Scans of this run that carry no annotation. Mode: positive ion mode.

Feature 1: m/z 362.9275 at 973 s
dominant [> 50 %]: 158.9651
intermediate [15–50 %]: 226.9509, 90.9767
minor [≤ 15 %]: 361.3458, 361.1879, 361.1558, 345.1674, 331.1935, 318.2171, 305.1750, 303.2320, 303.1559, 285.2178, 273.1457, 193.1572, 191.1520, 176.9854, 176.1127, 136.1230, 124.0832, 118.0920, 111.1175

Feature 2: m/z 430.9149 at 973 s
dominant [> 50 %]: 226.9524, 158.9659
intermediate [15–50 %]: 90.9769
minor [≤ 15 %]: 429.3128, 429.2110, 429.0834, 412.1376, 411.2140, 343.3050, 294.9338, 247.1963, 228.9598, 228.0224, 227.0394, 197.1256, 184.8855, 169.9848, 168.0725, 165.0480, 123.8325, 95.0880, 63.8990

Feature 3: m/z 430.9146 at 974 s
dominant [> 50 %]: 158.9639
intermediate [15–50 %]: 226.9537
minor [≤ 15 %]: 414.1092, 386.3367, 385.3293, 373.1478, 355.2255, 333.1135, 294.9304, 281.2236, 259.8488, 258.1789, 247.1931, 241.1303, 236.0429, 217.0546, 200.0275, 184.8911, 182.8993, 171.0750, 157.9819, 90.9770

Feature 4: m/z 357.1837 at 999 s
dominant [> 50 %]: 357.1861, 297.1598
intermediate [15–50 %]: 355.1704, 327.1656, 325.1557, 299.1786, 298.1694, 245.0522, 242.8413, 226.8952, 220.9091, 219.0438, 217.0760, 216.0526, 215.0845, 213.0711, 191.0523, 163.9931, 160.9869, 159.0210, 148.9973, 147.1177

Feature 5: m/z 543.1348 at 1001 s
dominant [> 50 %]: 282.8836, 264.8732, 246.8617
intermediate [15–50 %]: 293.8516, 283.8924, 280.8874, 262.8745, 247.8631, 218.8698, 208.8831, 190.8743
minor [≤ 15 %]: 449.7434, 386.7379, 244.8666, 234.8868, 224.9494, 222.9059, 206.9337, 206.8880, 202.8728, 200.8260, 172.8649

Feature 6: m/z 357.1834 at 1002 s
dominant [> 50 %]: 357.1826, 355.1693, 297.1631
intermediate [15–50 %]: 337.2135, 331.2178, 323.1477, 299.1689, 298.1649, 289.1052, 271.8486, 254.8512, 247.0713, 245.0530, 233.0648, 219.0432, 215.0812, 213.0701, 192.9140, 187.0521, 174.9018, 173.0385, 173.0179

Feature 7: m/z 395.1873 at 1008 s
dominant [> 50 %]: 329.1789, 256.8853, 238.8731, 220.8619
intermediate [15–50 %]: 348.1794, 347.1808, 335.1663, 327.1618, 312.1665, 311.1664, 309.1487, 307.1339, 259.0987, 254.8846, 252.0762, 228.8890, 219.8717, 218.8684, 179.0515, 172.9936, 146.9911, 138.9871

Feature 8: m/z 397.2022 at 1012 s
dominant [> 50 %]: 256.8852, 238.8736, 220.8629, 115.9602
intermediate [15–50 %]: 350.8739, 337.1818, 336.9910, 335.1617, 333.1499, 331.2013, 313.8448, 307.2838, 245.9375, 237.8791, 235.8764, 193.0631, 187.0048, 176.8737, 171.0095, 169.0013, 143.0166, 133.9672

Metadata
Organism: Homo sapiens
Acquired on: maXis
Study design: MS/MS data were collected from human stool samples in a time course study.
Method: maXis instrument, MS/MS
Material: stool
Data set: Human Stool Study from Human Stool
